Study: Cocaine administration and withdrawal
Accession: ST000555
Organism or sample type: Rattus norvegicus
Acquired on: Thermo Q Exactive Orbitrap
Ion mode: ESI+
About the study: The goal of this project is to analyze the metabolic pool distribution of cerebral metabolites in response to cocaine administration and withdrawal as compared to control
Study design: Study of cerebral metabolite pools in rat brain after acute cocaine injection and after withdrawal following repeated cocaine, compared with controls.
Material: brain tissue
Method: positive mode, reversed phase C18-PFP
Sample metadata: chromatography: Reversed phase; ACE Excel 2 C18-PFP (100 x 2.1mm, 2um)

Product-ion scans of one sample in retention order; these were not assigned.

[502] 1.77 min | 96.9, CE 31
- 55.2 [40]
- 67.2 [7]
- 69.1 [78]
- 79.0 [100]

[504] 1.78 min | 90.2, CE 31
- 60.8 [13]
- 61.5 [22]
- 62.1 [97]
- 72.1 [100]
- 73.1 [5]

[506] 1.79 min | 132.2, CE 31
- 86.3 [100]

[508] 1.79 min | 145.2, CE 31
- 85.1 [100]
- 86.1 [7]
- 99.1 [4]
- 103.2 [5]
- 127.1 [54]

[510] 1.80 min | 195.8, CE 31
- 70.1 [7]
- 89.1 [17]
- 133.1 [19]
- 138.2 [5]
- 151.1 [6]
- 163.1 [5]
- 164.0 [100]
- 177.0 [12]
- 178.1 [8]

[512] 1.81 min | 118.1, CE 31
- 72.1 [100]

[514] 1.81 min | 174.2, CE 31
- 127.2 [20]
- 128.1 [100]

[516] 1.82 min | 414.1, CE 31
- 137.1 [14]
- 200.1 [8]
- 224.1 [15]
- 242.1 [25]
- 260.0 [34]
- 277.9 [100]

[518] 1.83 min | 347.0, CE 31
- 128.2 [5]
- 174.1 [100]

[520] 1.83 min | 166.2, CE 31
- 120.1 [100]

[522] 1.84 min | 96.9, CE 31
- 55.3 [39]
- 79.2 [100]

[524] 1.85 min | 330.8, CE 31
- 120.2 [6]
- 166.0 [100]

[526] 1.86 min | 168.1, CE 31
- 120.1 [18]
- 121.1 [100]
- 122.1 [5]
- 150.0 [4]

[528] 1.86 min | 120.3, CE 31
- 72.4 [7]
- 74.2 [23]
- 79.2 [4]
- 93.1 [88]
- 102.0 [23]
- 103.1 [38]
- 120.2 [100]

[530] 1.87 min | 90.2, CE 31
- 59.9 [5]
- 61.3 [63]
- 62.2 [75]
- 72.1 [100]

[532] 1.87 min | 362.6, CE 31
- 316.2 [4]
- 344.1 [100]
- 345.2 [4]

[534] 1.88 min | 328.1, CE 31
- 310.2 [100]

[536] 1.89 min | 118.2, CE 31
- 72.2 [100]

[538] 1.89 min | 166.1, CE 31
- 120.1 [100]

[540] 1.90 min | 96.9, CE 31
- 55.1 [55]
- 67.0 [4]
- 68.2 [14]
- 69.1 [98]
- 79.1 [100]
- 97.2 [4]

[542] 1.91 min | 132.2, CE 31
- 86.2 [100]

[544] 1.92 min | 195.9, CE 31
- 70.1 [8]
- 89.2 [20]
- 133.1 [21]
- 151.1 [6]
- 163.9 [100]
- 177.0 [12]
- 178.1 [7]

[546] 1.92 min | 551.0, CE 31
- 192.0 [6]
- 196.1 [26]
- 198.1 [6]
- 330.2 [7]
- 389.0 [100]

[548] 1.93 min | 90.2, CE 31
- 61.2 [27]
- 62.0 [100]
- 72.1 [99]

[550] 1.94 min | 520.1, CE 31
- 196.1 [100]
- 357.9 [27]

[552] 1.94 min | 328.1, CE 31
- 310.2 [100]

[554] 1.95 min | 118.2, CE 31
- 72.1 [100]

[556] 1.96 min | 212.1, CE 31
- 114.0 [12]
- 141.2 [5]
- 149.1 [16]
- 166.1 [10]
- 169.0 [40]
- 184.2 [28]
- 193.1 [8]
- 194.2 [13]
- 195.1 [100]

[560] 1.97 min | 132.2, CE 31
- 86.1 [100]

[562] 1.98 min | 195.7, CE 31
- 70.1 [16]
- 89.1 [16]
- 121.1 [5]
- 133.1 [16]
- 151.1 [7]
- 163.9 [100]
- 168.1 [6]
- 177.0 [16]
- 178.0 [11]

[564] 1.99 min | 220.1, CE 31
- 90.1 [41]
- 116.1 [4]
- 184.1 [24]
- 202.1 [100]

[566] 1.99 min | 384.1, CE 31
- 252.1 [100]

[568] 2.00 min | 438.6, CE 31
- 196.2 [67]
- 223.2 [12]
- 276.2 [35]
- 281.9 [13]
- 309.3 [15]
- 317.0 [16]
- 318.1 [11]
- 335.5 [12]
- 364.1 [23]
- 373.1 [12]
- 375.9 [22]
- 377.2 [17]
- 378.1 [18]
- 379.0 [22]
- 396.0 [14]
- 397.0 [12]
- 409.3 [11]
- 419.9 [100]
- 421.2 [87]
- 424.4 [15]
- 428.9 [25]
- 430.0 [18]

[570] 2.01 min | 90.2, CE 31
- 61.3 [30]
- 62.1 [57]
- 72.0 [100]
- 90.1 [6]

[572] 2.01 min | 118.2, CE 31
- 72.1 [100]

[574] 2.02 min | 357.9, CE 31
- 196.1 [100]

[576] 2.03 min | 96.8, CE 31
- 55.2 [36]
- 67.1 [6]
- 69.2 [76]
- 79.2 [100]

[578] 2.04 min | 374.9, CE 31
- 164.2 [12]
- 243.1 [15]
- 257.1 [13]
- 271.1 [24]
- 287.1 [13]
- 294.5 [25]
- 297.2 [20]
- 299.0 [41]
- 301.2 [29]
- 312.9 [17]
- 327.9 [19]
- 331.4 [17]
- 333.3 [18]
- 340.2 [24]
- 344.1 [15]
- 346.2 [22]
- 348.1 [22]
- 351.4 [14]
- 356.2 [72]
- 357.1 [81]
- 357.9 [100]
- 358.8 [11]

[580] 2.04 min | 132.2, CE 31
- 86.1 [100]

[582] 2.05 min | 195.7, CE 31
- 70.1 [14]
- 89.1 [6]
- 133.1 [5]
- 137.1 [45]
- 154.1 [100]
- 163.2 [6]
- 164.0 [63]
- 177.1 [7]
- 178.1 [7]
- 179.1 [7]

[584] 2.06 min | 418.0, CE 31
- 400.1 [100]

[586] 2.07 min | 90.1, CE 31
- 60.0 [8]
- 60.7 [9]
- 61.9 [100]
- 72.1 [98]
- 73.1 [5]

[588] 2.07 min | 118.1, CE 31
- 72.1 [100]

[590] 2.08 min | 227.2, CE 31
- 100.1 [6]
- 209.2 [100]

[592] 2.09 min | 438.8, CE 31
- 152.1 [28]
- 223.1 [100]
- 224.1 [10]
- 355.8 [4]

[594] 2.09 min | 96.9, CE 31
- 55.2 [46]
- 67.2 [17]
- 69.1 [100]
- 79.1 [98]

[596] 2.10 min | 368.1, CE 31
- 252.1 [100]

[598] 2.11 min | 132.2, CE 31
- 86.1 [100]

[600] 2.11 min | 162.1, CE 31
- 87.2 [6]
- 102.1 [13]
- 105.2 [10]
- 114.2 [10]
- 115.4 [26]
- 116.1 [33]
- 117.1 [79]
- 118.0 [22]
- 119.0 [20]
- 120.4 [9]
- 121.2 [18]
- 129.0 [14]
- 130.0 [60]
- 131.0 [14]
- 132.1 [42]
- 133.2 [27]
- 134.0 [22]
- 135.2 [16]
- 143.1 [37]
- 144.1 [92]
- 145.1 [100]
- 162.0 [63]

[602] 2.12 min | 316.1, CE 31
- 270.1 [100]
- 271.1 [11]

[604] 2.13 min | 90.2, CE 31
- 60.3 [4]
- 61.4 [35]
- 62.1 [90]
- 72.1 [100]
- 73.2 [5]

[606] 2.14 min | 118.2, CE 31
- 72.1 [100]

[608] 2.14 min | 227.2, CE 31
- 100.1 [6]
- 209.1 [100]

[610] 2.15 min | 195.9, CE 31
- 70.1 [5]
- 164.0 [100]
- 177.1 [4]
- 178.1 [5]
- 179.1 [8]

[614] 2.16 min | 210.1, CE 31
- 191.1 [26]
- 192.1 [100]
- 193.2 [42]

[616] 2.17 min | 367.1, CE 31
- 229.1 [13]
- 331.1 [12]
- 349.1 [100]

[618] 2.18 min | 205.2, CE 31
- 188.1 [100]

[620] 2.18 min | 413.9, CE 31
- 188.1 [31]
- 191.2 [5]
- 192.1 [16]
- 193.2 [8]
- 205.1 [90]
- 210.1 [100]

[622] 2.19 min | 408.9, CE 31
- 188.1 [24]
- 205.1 [100]

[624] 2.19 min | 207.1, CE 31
- 189.1 [100]
- 190.1 [16]
